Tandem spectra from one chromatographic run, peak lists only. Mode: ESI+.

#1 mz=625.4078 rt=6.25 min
289.932	1
307.178	2
329.163	1
331.177	2
331.943	2
335.207	1
347.174	29
348.177	5
349.188	2
351.952	1
393.964	3
413.972	1
415.965	2
455.981	3
475.990	3
477.985	6
540.005	13
541.004	3
558.011	4
622.028	100
623.031	23
623.394	2
625.408	7

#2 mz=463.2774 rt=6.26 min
131.024	2
355.216	35
356.220	8
357.222	1
373.228	1
463.277	100

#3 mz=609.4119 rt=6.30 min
207.082	35
208.086	4
299.187	15
300.190	3
313.167	4
315.182	1
317.198	2
327.217	1
331.178	43
332.181	8
333.189	2
335.208	1
423.281	20
424.284	6
425.287	1
589.386	3
590.387	1
607.396	100
609.407	14

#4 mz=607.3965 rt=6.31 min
147.058	1
149.075	2
179.086	1
207.082	51
208.086	5
243.159	1
261.171	2
271.156	2
289.169	5
290.171	1
299.187	23
300.192	4
307.178	5
308.186	1
313.167	5
314.171	1
315.182	2
317.198	2
325.190	2
331.178	57
332.181	11
333.189	2
423.281	20
424.285	6
589.386	3
590.387	1
605.382	2
607.396	100

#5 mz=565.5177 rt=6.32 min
93.043	11
95.059	18
97.039	13
97.075	18
123.057	100
124.062	11
125.072	14
129.049	12
131.064	17
133.078	13
135.095	27
137.073	21
145.081	19
147.095	23
157.081	11
159.096	19
163.092	13
171.098	12
173.113	14
183.098	12
247.227	23
265.240	37
273.170	12
291.183	15
407.289	16
443.310	53
444.311	20
549.394	22

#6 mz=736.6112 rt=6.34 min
109.077	1
144.080	2
162.093	1
184.056	2
236.134	14
237.138	1
456.363	5
457.365	2
474.375	38
475.378	12
476.384	1
477.380	1
480.364	6
481.369	2
498.376	16
499.380	4
500.381	1
597.491	1
599.503	3
733.584	1
734.595	1
736.610	100

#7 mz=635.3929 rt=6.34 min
119.062	4
125.072	3
147.097	3
149.074	3
161.110	3
221.100	10
277.208	3
293.200	4
313.166	27
314.170	9
315.181	7
331.177	5
333.196	3
345.194	22
346.196	5
347.174	100
348.176	21
349.183	3
361.190	33
362.193	5
437.260	13
438.267	5
565.346	5
632.394	3
632.454	4
633.379	5
633.465	9
635.396	42

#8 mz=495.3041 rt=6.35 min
121.085	1
184.054	1
190.088	1
307.102	1
321.195	1
355.216	27
356.220	7
357.213	1
373.227	1
463.274	1
464.276	1
492.211	1
493.332	1
495.304	100

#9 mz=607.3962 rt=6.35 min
109.077	6
123.059	4
135.092	5
149.076	4
155.087	4
161.113	6
165.105	5
187.093	4
197.060	7
273.176	5
277.207	7
287.148	4
289.166	4
291.180	4
293.198	11
295.214	24
296.220	4
313.167	20
315.178	10
317.202	16
319.214	5
331.179	100
332.184	11
333.188	6
335.207	13
507.408	5
605.404	10
607.395	78

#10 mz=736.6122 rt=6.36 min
144.080	1
162.092	1
184.054	1
236.134	12
237.136	1
381.290	15
382.294	3
456.365	6
457.373	2
458.369	1
474.375	33
475.378	10
476.379	2
480.363	4
481.369	1
498.375	13
499.379	5
500.380	1
521.416	1
597.489	2
598.489	1
599.502	2
600.502	1
733.484	1
733.582	1
734.597	1
736.611	100

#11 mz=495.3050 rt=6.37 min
355.216	27
356.220	7
357.222	1
373.227	1
463.274	1
495.304	100

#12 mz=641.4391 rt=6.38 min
95.058	3
105.044	3
221.099	24
313.166	6
315.177	3
317.200	4
319.213	33
320.217	7
331.177	7
333.197	3
335.206	3
345.194	25
346.199	5
347.175	3
347.212	5
349.226	11
359.141	2
359.178	5
361.183	3
363.166	9
440.282	2
443.307	17
444.315	6
566.342	3
609.406	3
638.410	7
639.423	78
641.439	100

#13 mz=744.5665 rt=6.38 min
109.077	14
184.056	100
263.220	21
272.246	19
274.245	15
275.226	16
277.202	24
292.258	17
293.197	13
381.290	37
382.296	62
383.298	25
385.227	21
461.197	14
561.486	64
562.488	27
564.500	16
589.526	14
600.507	40
601.517	14
613.480	21
645.472	15
649.447	22
651.456	25
657.506	74
658.511	28
741.456	26
744.575	43

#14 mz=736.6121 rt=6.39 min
109.077	1
144.081	2
162.093	1
184.055	1
236.135	12
237.139	1
239.220	1
381.290	3
456.363	6
457.370	2
467.371	1
474.376	34
475.379	11
476.383	2
480.365	5
481.369	1
498.376	14
499.379	5
500.386	1
521.416	3
522.420	1
589.481	1
597.486	1
598.499	1
599.506	2
733.580	1
734.593	2
736.611	100

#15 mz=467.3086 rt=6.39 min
83.057	3
109.075	4
184.054	4
191.091	3
351.265	4
357.228	4
429.271	3
465.296	7
465.345	4
467.310	100

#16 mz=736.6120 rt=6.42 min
144.080	2
154.988	1
184.055	2
236.135	15
237.137	1
239.222	1
313.264	1
456.363	6
457.367	2
467.369	9
468.372	3
474.376	36
475.379	11
476.381	2
480.366	5
481.368	2
498.376	14
499.380	3
500.385	1
507.398	1
521.417	4
522.417	1
589.481	3
590.485	1
597.490	1
733.580	2
734.598	1
736.611	100

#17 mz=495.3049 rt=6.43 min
95.060	2
105.045	3
109.078	3
117.047	3
155.088	3
163.052	3
163.128	3
185.043	3
193.103	2
195.088	3
236.150	2
354.199	2
355.216	54
356.219	17
357.196	4
357.224	5
359.210	9
373.234	4
464.277	2
495.305	100

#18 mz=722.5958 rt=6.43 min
81.041	2
95.060	3
120.941	5
123.093	2
133.079	2
144.080	5
236.135	12
439.221	2
442.347	5
443.352	2
460.358	39
461.362	9
462.368	2
480.367	6
481.380	2
498.378	11
499.376	5
599.500	16
600.505	10
601.511	2
621.484	19
622.488	13
623.497	5
627.464	4
719.466	10
720.464	6
720.567	2
722.594	100

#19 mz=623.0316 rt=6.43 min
287.938	4
331.944	13
345.155	4
347.173	7
353.948	5
393.964	18
413.970	10
415.967	14
455.984	16
475.988	16
477.986	31
478.981	4
540.004	78
541.007	11
558.013	25
621.414	10
623.032	100

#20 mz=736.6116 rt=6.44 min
109.076	1
144.080	2
162.092	1
184.054	1
236.135	12
237.139	1
313.264	1
456.362	6
457.369	2
467.367	6
468.373	2
474.374	37
475.380	10
476.383	2
480.364	4
481.368	2
498.377	13
499.378	4
500.388	1
507.403	1
521.416	4
522.425	1
589.483	3
590.487	1
599.500	1
733.581	2
734.592	1
736.611	100

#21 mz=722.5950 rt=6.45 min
95.058	2
120.942	3
121.078	1
123.096	2
144.080	2
236.135	13
263.220	3
291.185	1
439.219	1
442.344	5
460.359	35
461.360	11
462.364	3
480.367	3
481.365	1
498.374	13
499.377	4
599.500	9
600.508	6
601.516	2
621.484	16
622.486	8
623.495	2
625.448	2
627.458	2
719.460	6
720.465	5
722.596	100

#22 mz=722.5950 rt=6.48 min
109.077	2
120.942	4
144.081	2
154.991	1
236.135	12
237.137	1
263.221	1
293.197	1
439.218	2
442.348	7
443.358	1
460.358	39
461.364	12
462.368	1
480.364	4
498.375	16
499.380	5
599.505	11
600.504	6
601.514	2
621.486	13
622.491	7
623.492	3
627.456	2
719.466	5
720.468	3
720.568	1
722.596	100

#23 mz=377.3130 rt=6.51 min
81.043	3
95.059	4
107.061	8
109.077	4
135.096	3
142.056	9
149.111	11
155.065	5
157.081	100
158.085	15
159.097	65
160.100	8
163.129	4
171.098	11
183.099	6
195.100	4
197.116	7
199.131	3
211.131	5
225.148	4
237.148	4
249.151	9
250.157	7
251.166	8
252.173	7
253.180	7
375.296	15
377.312	85

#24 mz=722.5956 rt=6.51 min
120.943	3
123.094	1
144.081	1
161.112	1
236.136	12
237.139	1
263.223	2
439.215	1
442.348	5
443.355	2
460.358	39
461.361	11
462.366	2
480.364	5
481.374	1
498.376	16
499.378	4
599.501	7
600.508	3
601.516	1
621.488	9
622.485	5
623.491	2
625.453	1
627.473	2
719.467	4
720.476	2
722.596	100

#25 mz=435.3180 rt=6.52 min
83.058	1
119.062	1
123.057	1
131.026	1
132.032	24
133.039	11
133.077	2
135.066	1
154.990	2
205.139	1
258.134	2
263.222	1
312.187	4
313.194	1
326.253	1
337.027	1
337.257	1
433.232	1
433.301	11
435.318	100

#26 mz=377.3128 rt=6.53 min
81.042	4
83.058	5
93.044	4
121.078	4
142.055	7
143.063	4
149.110	11
155.064	5
157.081	100
158.084	17
159.096	50
160.100	6
171.096	7
183.098	6
197.116	6
199.131	4
209.116	5
211.132	4
225.148	5
235.132	6
237.148	6
249.149	13
250.159	9
251.167	8
252.173	7
253.181	7
375.296	23
377.312	52

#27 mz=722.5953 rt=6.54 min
120.942	2
144.081	2
147.096	1
149.075	1
236.135	12
263.223	1
442.349	6
443.352	1
460.360	37
461.365	10
462.366	1
480.361	4
481.377	2
498.377	11
499.379	5
599.504	8
600.506	3
601.510	1
621.486	11
622.489	6
623.496	3
625.444	2
627.463	1
629.473	1
719.465	5
720.462	3
720.579	1
722.596	100

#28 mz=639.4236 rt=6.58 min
347.174	100
348.178	20
349.181	3
361.191	48
362.194	8
363.193	2
639.422	13

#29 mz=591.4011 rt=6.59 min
93.045	2
95.059	3
109.077	2
119.063	2
151.090	3
161.112	2
179.125	2
266.986	2
277.204	3
279.219	2
291.184	2
293.199	15
294.203	4
297.171	3
299.189	4
310.299	2
313.167	29
314.167	6
315.182	35
316.185	5
317.198	5
319.213	2
491.367	2
493.381	3
494.386	2
588.396	5
589.387	100
591.399	63

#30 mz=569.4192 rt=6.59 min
81.041	5
93.043	7
95.059	5
109.040	5
121.077	7
123.057	13
131.061	6
135.093	6
143.064	7
145.080	16
149.075	28
157.081	7
161.075	6
163.092	12
171.096	5
173.076	7
175.095	9
187.094	6
209.101	5
273.172	17
274.177	5
275.187	6
277.203	5
291.183	100
292.185	12
293.200	31
294.204	5
567.408	11

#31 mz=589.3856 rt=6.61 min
81.042	1
91.027	1
95.060	1
109.077	1
133.079	1
135.094	1
147.095	1
149.076	1
273.175	1
277.204	1
279.219	1
287.151	3
289.166	1
291.181	1
292.187	2
293.197	1
299.188	3
300.190	1
313.167	30
314.170	5
315.183	8
316.185	1
317.200	2
319.217	1
491.368	1
587.391	1
587.424	2
589.385	100

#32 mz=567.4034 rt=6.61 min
81.042	8
93.044	8
109.039	8
109.077	6
121.079	8
123.056	14
131.063	8
135.094	9
145.079	10
147.094	6
149.075	23
157.083	7
159.096	7
161.075	6
163.092	14
171.098	10
173.076	11
175.092	10
185.114	7
203.126	10
255.161	6
273.172	22
285.266	18
291.184	100
292.188	18
303.276	6
565.376	6
567.401	14

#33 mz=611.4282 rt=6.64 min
123.018	2
131.065	3
135.093	3
149.112	3
155.085	6
173.077	4
183.119	3
207.083	17
293.201	10
313.167	4
317.197	47
318.203	8
319.215	13
321.230	4
329.164	3
329.235	3
330.163	3
331.178	15
332.184	4
333.194	51
334.197	8
335.208	7
355.063	2
427.311	12
428.314	5
597.445	4
609.415	18
611.427	100

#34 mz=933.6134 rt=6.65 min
207.081	6
291.183	7
296.164	4
331.179	25
332.181	5
345.165	5
347.173	56
348.178	11
363.171	5
425.295	8
454.262	5
471.266	7
609.414	81
610.413	30
611.425	13
613.442	6
625.412	8
627.424	21
628.440	4
655.383	19
656.366	7
657.395	6
659.414	12
749.496	5
930.616	5
931.605	11
931.676	5
933.610	100

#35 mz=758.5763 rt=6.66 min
95.059	1
124.977	1
184.055	100
185.058	6
239.222	1
261.208	1
313.264	1
317.238	1
477.279	2
498.379	2
573.486	12
574.489	5
575.499	4
599.502	3
600.509	2
671.523	10
672.529	5
673.529	1
684.555	2
758.583	10

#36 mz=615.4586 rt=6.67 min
109.075	1
207.082	17
208.086	2
303.211	1
313.167	1
315.185	2
316.187	1
317.201	10
318.200	1
319.213	6
321.228	2
330.167	1
331.174	2
332.181	2
333.193	3
335.209	16
336.211	2
337.223	2
429.328	8
430.332	3
595.434	2
597.456	3
598.450	2
612.430	9
613.443	100
615.459	75

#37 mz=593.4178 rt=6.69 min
85.074	1
107.025	1
107.063	1
109.076	1
133.080	1
139.090	1
157.082	1
165.110	1
291.182	1
295.215	2
299.187	4
300.191	1
310.296	1
313.165	1
315.183	1
317.197	11
318.202	2
319.205	1
590.392	1
591.414	7
593.417	100

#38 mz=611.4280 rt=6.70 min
109.040	1
125.073	1
147.056	1
207.082	38
208.086	4
291.181	1
293.201	1
303.219	3
313.165	2
314.166	1
315.183	1
317.199	2
319.215	1
321.226	1
329.161	1
331.178	44
332.182	9
333.184	1
335.213	1
427.312	13
428.315	3
429.323	1
593.416	2
594.416	1
595.426	1
609.409	2
611.427	100

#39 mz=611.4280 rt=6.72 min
95.058	1
109.040	1
125.075	2
147.057	2
207.082	50
208.086	7
291.182	1
303.221	5
304.221	1
313.164	3
314.168	1
315.185	1
317.200	2
319.210	1
321.228	1
329.163	1
331.179	50
332.182	10
333.189	2
335.211	2
427.313	14
428.316	4
429.321	1
593.417	3
594.420	1
609.339	1
609.409	1
611.428	100

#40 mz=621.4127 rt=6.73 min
221.099	31
222.103	6
289.929	5
290.914	5
291.926	5
299.187	9
329.947	5
331.943	13
335.211	6
345.195	23
347.170	5
351.951	7
353.946	6
393.963	22
413.970	14
415.966	16
423.282	7
455.981	15
457.973	5
475.989	29
477.985	38
540.004	100
541.009	10
558.020	30
618.477	5
619.400	6
619.434	6
621.411	49

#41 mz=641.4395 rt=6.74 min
109.077	2
121.078	2
125.072	2
135.093	2
150.031	2
159.089	2
273.172	2
293.200	2
295.213	2
313.166	3
321.195	2
331.178	5
335.212	2
341.126	2
347.174	84
348.177	20
349.181	5
358.199	2
359.138	4
361.190	100
362.194	19
363.200	6
365.219	3
605.418	2
638.428	2
638.465	2
639.427	5
641.438	22

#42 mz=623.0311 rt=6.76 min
273.173	10
274.178	4
289.932	6
291.929	6
311.937	4
313.167	4
331.179	6
331.214	6
331.943	11
347.170	6
347.212	5
349.228	12
351.950	5
353.952	6
393.963	21
413.971	10
415.965	12
455.984	22
457.979	5
475.989	22
477.983	32
478.978	6
540.004	85
541.008	12
558.015	31
621.412	21
623.032	100

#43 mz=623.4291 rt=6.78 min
269.927	7
273.172	15
289.929	8
290.917	5
309.941	5
329.950	8
331.178	14
331.943	11
333.943	5
347.176	9
349.226	27
350.232	5
351.949	13
373.961	5
393.965	15
413.972	12
415.965	13
455.984	15
457.973	7
475.989	19
477.986	40
540.003	100
541.005	9
558.015	34
559.021	6
621.409	12
621.915	5
623.428	23

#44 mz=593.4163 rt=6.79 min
109.076	2
121.077	2
135.093	2
137.074	6
139.090	2
143.065	2
161.109	4
163.128	2
221.099	2
251.113	2
293.198	8
299.184	5
310.305	2
313.167	63
314.169	14
315.183	40
316.184	5
317.200	65
318.202	12
319.212	6
321.230	3
335.213	2
492.369	2
493.386	4
590.410	2
591.411	7
591.460	6
593.418	100

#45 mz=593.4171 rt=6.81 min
97.075	2
109.076	2
121.078	3
137.108	2
149.111	2
157.082	3
161.111	4
163.089	2
175.092	2
278.014	2
299.186	17
300.191	2
301.203	3
310.297	4
311.152	8
312.150	2
313.166	100
314.170	15
315.182	64
316.186	9
317.198	97
318.199	22
319.209	4
493.387	5
590.390	3
590.423	3
591.399	10
593.416	74

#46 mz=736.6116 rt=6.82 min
120.942	1
144.081	2
162.092	1
163.989	1
236.135	13
237.138	2
456.363	5
457.367	1
474.375	36
475.378	11
476.380	2
480.364	4
481.369	1
498.375	14
499.381	4
500.383	1
575.502	1
597.487	2
598.490	1
619.469	4
620.474	2
637.480	2
638.482	1
717.449	2
718.450	1
733.581	2
734.585	1
736.611	100

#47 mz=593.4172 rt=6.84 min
95.059	6
109.076	4
133.079	3
135.096	3
159.094	3
229.129	3
277.202	3
291.184	4
297.172	3
299.187	8
300.190	4
301.204	4
303.216	3
310.311	4
313.168	33
314.167	4
315.182	77
316.187	15
317.199	46
318.202	10
319.214	29
492.368	6
493.327	3
493.384	4
494.390	3
590.426	5
591.401	9
593.416	100

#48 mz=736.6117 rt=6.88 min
120.943	4
144.079	1
236.135	11
237.137	1
317.237	2
439.218	1
456.364	5
457.367	2
474.375	32
475.378	11
476.382	2
480.364	4
481.366	1
498.375	13
499.378	4
597.488	12
598.492	4
619.470	31
620.473	13
621.477	3
637.482	4
638.482	2
717.448	17
718.452	6
719.453	2
733.581	3
734.593	1
736.611	100

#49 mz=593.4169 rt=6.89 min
81.044	1
95.057	2
109.077	2
133.079	2
155.087	2
157.079	2
159.099	1
277.206	1
291.186	2
293.198	2
299.185	12
300.188	3
301.201	3
310.298	2
313.168	5
315.180	6
316.187	3
317.198	44
318.200	9
319.213	19
320.217	2
331.175	1
335.209	2
493.324	2
493.382	2
591.411	2
591.458	6
593.417	100

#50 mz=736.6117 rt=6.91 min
120.943	3
144.080	1
236.134	11
237.138	1
317.235	1
456.364	5
457.290	2
457.367	2
474.375	33
475.378	11
476.381	2
480.364	4
481.369	1
498.375	13
499.379	4
597.486	10
598.491	4
599.495	1
619.469	23
620.473	10
621.475	2
637.480	2
717.448	13
718.451	5
719.457	2
733.580	2
734.592	1
736.611	100

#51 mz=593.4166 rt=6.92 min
81.041	2
109.075	2
119.064	2
135.099	3
137.119	2
147.096	3
151.130	2
159.096	2
183.120	2
293.200	3
295.203	2
299.184	2
301.200	3
305.162	2
310.299	6
313.168	46
314.168	10
317.200	40
318.202	5
319.214	21
320.213	3
339.221	2
493.324	2
541.464	2
590.429	2
591.393	4
591.456	4
593.418	100

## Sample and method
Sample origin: Cantharellus cascadensis
MS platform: impact HD
Material: mushroom fruiting body tissue
Setting: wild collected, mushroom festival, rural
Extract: methanol
Dataset: Mount Pisgah Mushrooms 2019 Samples
